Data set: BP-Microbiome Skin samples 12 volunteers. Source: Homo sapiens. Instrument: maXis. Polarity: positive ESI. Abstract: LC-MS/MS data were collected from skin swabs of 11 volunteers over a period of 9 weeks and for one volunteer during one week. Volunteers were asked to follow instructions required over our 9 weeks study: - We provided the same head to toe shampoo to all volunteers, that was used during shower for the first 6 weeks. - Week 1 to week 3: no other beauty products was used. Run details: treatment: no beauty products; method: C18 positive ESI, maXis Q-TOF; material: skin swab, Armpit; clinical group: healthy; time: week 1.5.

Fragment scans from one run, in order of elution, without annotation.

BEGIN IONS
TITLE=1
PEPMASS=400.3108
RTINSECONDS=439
80.9504 999
109.0663 683
184.9044 799
221.1891 599
266.8471 583
311.2956 683
312.2943 932
337.6985 783
351.8575 983
353.2273 733
355.8212 932
373.2222 750
376.9375 916
397.0011 899
END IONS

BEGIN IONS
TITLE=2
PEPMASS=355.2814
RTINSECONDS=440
93.0303 208
131.0884 265
140.0753 299
217.1806 275
238.9398 261
258.9471 304
303.3061 227
309.7245 236
311.1862 236
313.2963 319
336.3081 328
338.3406 762
353.2834 208
355.2789 999
END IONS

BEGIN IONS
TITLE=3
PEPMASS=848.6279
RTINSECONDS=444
89.0608 291
113.0593 242
133.0859 544
134.0870 231
153.1670 224
175.0957 227
242.2484 224
324.9367 257
390.2332 231
404.2787 242
552.1801 276
807.9884 317
834.9434 227
848.6313 999
END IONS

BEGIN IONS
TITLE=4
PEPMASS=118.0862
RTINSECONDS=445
106.0788 156
118.0859 999
END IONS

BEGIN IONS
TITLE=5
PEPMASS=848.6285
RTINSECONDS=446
89.0581 105
125.1308 52
133.0865 86
140.0732 63
329.3036 60
344.9378 51
394.7550 57
680.3362 53
807.9952 113
831.5953 147
832.6151 51
833.6085 52
846.5745 55
848.6277 999
END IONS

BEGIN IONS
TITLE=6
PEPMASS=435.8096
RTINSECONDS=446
102.0716 651
117.0940 480
127.1466 488
133.0854 465
194.0380 465
210.1259 542
232.1276 534
241.2504 558
305.8224 465
329.1833 999
330.2299 565
415.3095 503
427.2982 736
427.7898 449
END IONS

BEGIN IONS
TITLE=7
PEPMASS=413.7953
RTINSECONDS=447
87.9794 895
107.9791 791
140.0660 740
162.1294 999
163.1461 817
175.0984 740
217.0870 597
265.1581 597
285.1277 921
307.1793 908
312.2989 674
333.1986 804
403.8075 609
405.2829 778
END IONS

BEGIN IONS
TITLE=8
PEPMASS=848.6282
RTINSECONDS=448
133.0830 387
245.0133 443
319.2252 312
327.2129 331
353.9603 412
399.1591 368
430.6817 556
504.9125 362
567.2869 350
597.0131 343
645.5181 362
753.9589 431
808.0120 724
848.6166 999
END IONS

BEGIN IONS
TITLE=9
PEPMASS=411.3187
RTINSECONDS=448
85.1019 630
99.1168 575
124.0788 999
149.1321 917
195.1249 588
206.8965 479
223.1687 520
255.9998 630
283.8435 835
374.2294 807
375.2916 520
392.3530 794
392.3885 588
394.2849 766
END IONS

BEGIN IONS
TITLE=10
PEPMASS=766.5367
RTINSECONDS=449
232.9459 162
268.9589 172
287.1991 152
331.1695 152
433.2639 152
443.3857 175
445.1624 156
520.2686 152
613.4253 159
762.5790 269
763.5671 162
763.6165 224
764.3930 175
766.5339 999
END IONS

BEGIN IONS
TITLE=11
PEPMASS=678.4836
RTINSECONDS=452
90.9786 81
132.0896 59
177.1113 67
184.0729 59
267.1948 60
288.1905 87
327.9612 59
348.7991 66
356.8421 67
412.9709 58
541.8309 64
675.5437 100
676.5107 100
678.4866 999
END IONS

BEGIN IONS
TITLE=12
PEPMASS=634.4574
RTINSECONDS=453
89.0632 117
113.1333 85
177.1113 99
269.8628 110
298.0467 91
349.2661 92
356.8685 82
382.8505 84
400.9961 82
461.9441 84
497.0635 99
620.7737 84
631.5030 108
634.4557 999
END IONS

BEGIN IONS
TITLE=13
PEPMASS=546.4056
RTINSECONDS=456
80.9469 161
133.1679 185
165.1275 102
188.0290 177
194.8695 118
217.1456 129
258.9024 145
262.9195 132
273.9505 185
323.1441 121
452.3721 156
512.8679 121
541.8726 142
546.4035 999
END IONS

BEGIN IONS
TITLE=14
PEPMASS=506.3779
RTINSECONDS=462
97.1044 719
124.0789 526
133.0884 710
158.9658 552
175.0906 833
221.1450 552
295.6834 561
298.1566 543
343.3371 526
392.7534 614
393.6891 535
475.8610 639
497.8710 570
498.3648 999
END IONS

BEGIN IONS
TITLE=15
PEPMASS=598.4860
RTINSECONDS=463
113.1334 481
133.0900 510
161.1135 388
184.8876 546
191.0121 395
227.2528 402
262.9915 676
264.0038 503
295.2017 367
496.3016 388
579.3198 424
580.3444 374
581.4660 999
598.4796 920
END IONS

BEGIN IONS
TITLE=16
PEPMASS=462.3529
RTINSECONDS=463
87.0440 425
89.0597 999
111.0770 385
133.0869 584
155.1417 365
177.1126 370
188.1040 410
243.1635 405
340.2101 629
350.2451 415
351.1979 654
453.8410 509
454.3386 544
456.3767 355
END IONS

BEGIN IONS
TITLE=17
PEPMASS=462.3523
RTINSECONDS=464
83.0893 192
113.1291 189
127.1468 192
133.0861 999
177.1114 276
200.1216 229
221.1331 285
254.1489 206
340.2020 192
349.2163 500
351.1999 314
361.3174 197
454.3407 590
456.3113 430
END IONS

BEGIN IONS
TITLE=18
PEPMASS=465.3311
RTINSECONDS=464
89.0577 926
116.0037 540
133.0874 548
146.0961 556
151.0977 637
177.1096 572
208.1393 548
210.1201 508
221.1331 999
244.1459 564
265.1743 628
340.2095 491
351.2029 942
419.1710 475
END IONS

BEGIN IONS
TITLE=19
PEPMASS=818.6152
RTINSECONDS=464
89.0662 172
133.0884 255
159.1011 145
177.1153 145
211.2435 180
222.1453 180
239.1521 164
273.8551 137
387.3485 142
471.8062 153
679.1075 158
807.9269 158
810.9415 140
818.6187 999
END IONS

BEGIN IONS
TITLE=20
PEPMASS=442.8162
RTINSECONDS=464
133.0864 481
158.9683 373
166.0894 979
177.1126 999
221.1390 368
311.3116 352
318.1929 399
326.7061 393
329.1836 787
385.2816 342
393.2159 342
431.8310 399
432.8170 435
437.2202 368
END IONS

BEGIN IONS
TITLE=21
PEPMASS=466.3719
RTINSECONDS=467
80.9522 493
99.1226 432
133.0898 524
144.0726 401
151.1097 339
239.1426 746
240.1582 339
246.1927 635
336.9318 407
417.2437 327
421.3532 660
449.3260 321
449.3838 999
464.2252 321
END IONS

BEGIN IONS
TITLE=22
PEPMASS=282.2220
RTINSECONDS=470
91.0715 230
98.9209 183
208.0932 128
211.1441 196
222.9398 149
225.8881 221
235.0897 145
237.1425 315
242.0690 94
265.2453 179
282.2227 999
END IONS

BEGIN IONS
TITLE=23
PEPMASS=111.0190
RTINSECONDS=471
98.5159 879
100.5113 580
108.5196 999
109.5131 700
END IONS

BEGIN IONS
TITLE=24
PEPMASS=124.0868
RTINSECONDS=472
83.0602 304
124.0884 999
END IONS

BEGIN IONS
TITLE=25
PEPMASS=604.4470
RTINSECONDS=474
133.0876 37
142.0090 33
199.1217 33
212.0552 35
261.1175 37
310.1902 41
404.9108 40
540.0648 43
586.4614 39
593.3998 40
600.9832 36
601.4941 45
602.4244 49
604.4467 999
END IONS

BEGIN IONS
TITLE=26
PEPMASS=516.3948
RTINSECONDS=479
80.9469 158
89.0642 183
95.0847 183
164.1964 189
177.1159 193
203.1817 165
242.8555 165
261.2203 231
353.2426 176
439.2557 158
449.9190 155
455.8757 162
471.8711 196
516.3912 999
END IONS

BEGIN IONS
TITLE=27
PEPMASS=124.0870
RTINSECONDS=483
89.0285 477
124.0882 999
END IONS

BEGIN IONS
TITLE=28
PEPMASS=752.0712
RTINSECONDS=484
115.1150 309
173.1564 999
175.1300 333
175.1747 333
214.1562 309
233.1754 697
233.9725 418
243.1683 309
351.0191 333
481.8640 315
711.5798 321
743.0647 394
744.0650 321
752.0754 660
END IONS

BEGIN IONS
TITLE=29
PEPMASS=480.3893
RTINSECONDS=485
125.0950 270
133.0825 385
166.0945 291
221.1418 333
226.9411 349
239.1489 364
257.8702 297
284.8054 286
285.2786 276
329.2945 286
374.2177 281
412.8617 364
435.3736 536
480.3878 999
END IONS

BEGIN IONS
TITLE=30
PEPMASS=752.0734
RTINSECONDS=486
101.0999 411
117.0919 999
173.1564 439
175.1345 482
184.8910 404
212.1856 390
289.2330 383
298.7336 383
352.8393 418
414.8518 524
521.1263 418
745.5161 397
749.5497 383
752.0792 772
END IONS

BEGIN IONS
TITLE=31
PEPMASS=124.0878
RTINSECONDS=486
123.1087 336
124.0346 306
124.0878 999
END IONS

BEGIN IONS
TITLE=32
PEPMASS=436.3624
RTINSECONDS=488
89.0605 417
187.1496 393
195.1270 448
223.1162 385
249.1726 472
259.1745 503
367.1984 409
391.3501 999
391.6683 401
419.4195 488
420.3775 409
422.3886 543
434.3117 409
436.3581 535
END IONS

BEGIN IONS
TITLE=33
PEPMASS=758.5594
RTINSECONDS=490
111.1146 354
158.9702 569
177.1165 465
177.1483 534
212.2462 402
251.0840 423
259.1264 354
430.2898 402
448.8105 395
475.7870 423
754.8978 430
756.5096 999
757.0332 728
758.5577 874
END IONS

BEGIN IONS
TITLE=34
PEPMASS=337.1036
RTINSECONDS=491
135.1111 71
163.7992 440
216.9464 440
222.9519 134
268.8481 87
275.9315 197
303.2722 346
319.2713 228
321.1139 102
337.0990 999
END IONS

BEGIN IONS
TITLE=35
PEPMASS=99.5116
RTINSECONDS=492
99.0574 999
END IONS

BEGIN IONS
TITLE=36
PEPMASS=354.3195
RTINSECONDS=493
90.9767 215
107.0557 429
108.0845 311
168.8679 281
203.9646 385
226.9442 296
234.9711 266
239.1490 414
286.9399 414
315.2349 229
329.9155 237
336.2428 229
336.2975 303
354.3210 999
END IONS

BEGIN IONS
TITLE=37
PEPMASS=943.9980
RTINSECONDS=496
216.1306 531
282.8166 351
321.1786 445
340.7749 484
343.6618 375
378.0817 398
408.8853 468
422.9735 562
559.9443 460
607.6450 382
701.5254 367
751.3367 484
881.4549 460
943.9940 999
END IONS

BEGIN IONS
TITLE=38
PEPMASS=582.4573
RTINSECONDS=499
85.1019 221
133.0888 326
161.0781 186
173.0866 179
205.1046 158
213.0435 165
232.1335 182
244.8391 172
283.1774 182
344.7567 175
478.7664 193
496.8242 252
537.4432 242
582.4496 999
END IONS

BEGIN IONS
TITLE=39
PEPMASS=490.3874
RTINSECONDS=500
115.1120 999
117.0897 291
125.0973 300
173.1493 536
177.0081 272
214.1574 340
219.9728 263
231.2035 372
243.1759 327
243.8509 277
269.7094 318
371.2320 286
481.8729 281
484.8317 263
END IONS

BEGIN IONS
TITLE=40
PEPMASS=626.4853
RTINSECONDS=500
133.0853 292
137.1243 277
203.1194 261
205.1103 481
208.9604 307
242.8430 369
264.1297 236
292.7134 338
329.3091 241
382.8466 261
458.7111 282
543.6928 246
623.3345 236
626.4888 999
END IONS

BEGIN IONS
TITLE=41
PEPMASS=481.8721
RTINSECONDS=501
81.0275 373
107.0825 358
115.1113 999
117.0876 343
173.1543 977
189.1485 380
215.1438 425
231.1964 485
232.1852 537
240.8523 395
280.9008 350
326.7100 380
398.8378 380
404.7472 507
END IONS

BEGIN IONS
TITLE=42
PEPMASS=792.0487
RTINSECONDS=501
89.0605 896
99.0437 764
131.0658 852
146.1034 793
173.0973 999
216.9232 984
226.9534 602
232.7824 749
351.2579 588
450.7293 632
653.7828 911
675.5486 720
760.4857 779
783.0562 793
END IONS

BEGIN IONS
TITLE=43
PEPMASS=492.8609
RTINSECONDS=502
115.1111 999
173.1566 588
184.8830 319
185.1309 478
211.0982 343
219.1423 331
239.1430 374
240.1554 325
356.8199 337
366.2999 331
378.8161 392
387.7988 423
425.2985 319
461.5385 460
END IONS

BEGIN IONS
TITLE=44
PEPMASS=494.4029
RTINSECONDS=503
81.0341 221
115.1102 398
133.0853 221
159.1337 181
173.1585 313
177.1086 224
186.1148 181
214.1629 267
232.1941 184
272.1864 208
449.3779 392
492.3420 199
492.8706 202
494.4040 999
END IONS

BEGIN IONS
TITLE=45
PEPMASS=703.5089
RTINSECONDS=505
124.0812 572
133.0880 620
146.0963 500
155.0997 508
177.1100 999
265.1648 556
350.8371 491
365.2774 491
393.2399 467
443.3696 467
497.3743 500
524.8318 620
695.0165 459
695.4939 790
END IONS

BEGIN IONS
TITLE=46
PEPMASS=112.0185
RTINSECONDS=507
94.9422 417
100.2322 40
109.5153 999
END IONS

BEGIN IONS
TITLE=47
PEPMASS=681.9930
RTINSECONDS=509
99.1227 723
163.1054 563
211.2541 649
276.8041 531
354.2745 521
376.2155 617
377.2621 574
385.1958 553
399.7909 510
555.8538 510
627.4784 627
670.4219 521
679.4638 999
681.9854 553
END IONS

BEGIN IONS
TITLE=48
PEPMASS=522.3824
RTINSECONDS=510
81.0329 477
115.1135 813
117.0895 552
173.1529 842
175.1329 999
214.1569 850
231.1959 514
243.1785 715
267.1642 500
305.8052 477
316.3092 477
379.7805 477
427.8075 470
513.8776 470
END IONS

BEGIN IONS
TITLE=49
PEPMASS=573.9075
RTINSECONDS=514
89.0622 453
102.0716 400
133.0862 538
144.0766 436
221.1415 893
387.3878 367
436.7749 404
562.9142 583
563.4172 632
565.3997 371
565.8983 457
571.4318 404
571.9211 359
573.9086 999
END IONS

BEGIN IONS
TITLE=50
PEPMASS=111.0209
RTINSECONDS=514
108.9938 999
END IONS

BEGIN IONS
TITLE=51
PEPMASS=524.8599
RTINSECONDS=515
115.1100 345
133.0855 258
173.1537 454
185.1347 191
190.8996 278
214.1517 210
231.8068 168
272.7008 191
274.2043 168
360.2530 196
465.1504 185
522.5976 328
522.8935 199
524.8641 999
END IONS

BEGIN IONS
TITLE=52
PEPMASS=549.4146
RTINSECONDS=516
85.1056 207
89.0595 456
133.0877 600
166.0942 212
177.1134 289
188.1039 212
253.2878 202
341.3383 273
414.7600 569
416.2401 202
540.9007 999
541.3991 538
543.3724 325
543.8868 270
END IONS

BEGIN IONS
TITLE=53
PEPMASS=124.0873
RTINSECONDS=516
90.9389 94
124.0869 999
END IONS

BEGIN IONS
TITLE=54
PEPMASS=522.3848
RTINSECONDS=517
81.0293 477
115.1135 999
133.0831 651
173.1579 504
190.9025 605
204.9823 495
207.9158 605
214.1477 486
369.2546 522
383.2749 495
384.7357 642
397.3701 687
497.3697 696
520.8724 660
END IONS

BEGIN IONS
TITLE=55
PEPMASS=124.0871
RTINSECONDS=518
119.0165 188
124.0876 999
END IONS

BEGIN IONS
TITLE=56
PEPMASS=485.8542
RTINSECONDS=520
87.0459 431
89.0576 403
117.0898 449
144.0824 414
145.0840 386
188.0995 403
297.3302 613
327.1988 369
340.2077 596
351.2042 539
356.2945 403
477.8383 999
478.3489 403
483.3652 409
END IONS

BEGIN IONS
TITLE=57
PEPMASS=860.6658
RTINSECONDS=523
85.1038 326
87.0607 282
89.0586 483
133.0873 961
134.0909 304
169.1977 293
177.1129 353
178.1156 342
321.2532 337
341.3347 315
413.2622 315
520.6592 304
742.5075 315
860.6655 999
END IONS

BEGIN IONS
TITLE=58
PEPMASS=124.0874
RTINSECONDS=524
123.0911 470
124.0414 120
124.0866 999
END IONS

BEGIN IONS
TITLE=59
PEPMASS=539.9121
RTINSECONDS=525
99.0805 181
115.1134 481
116.1152 181
117.0915 577
173.1525 999
174.1505 191
175.1335 547
184.8858 263
214.1590 231
233.1737 356
241.1979 377
261.1980 178
269.7248 420
349.2748 234
END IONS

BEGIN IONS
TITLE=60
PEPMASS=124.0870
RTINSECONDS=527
115.8840 17
124.0877 999
END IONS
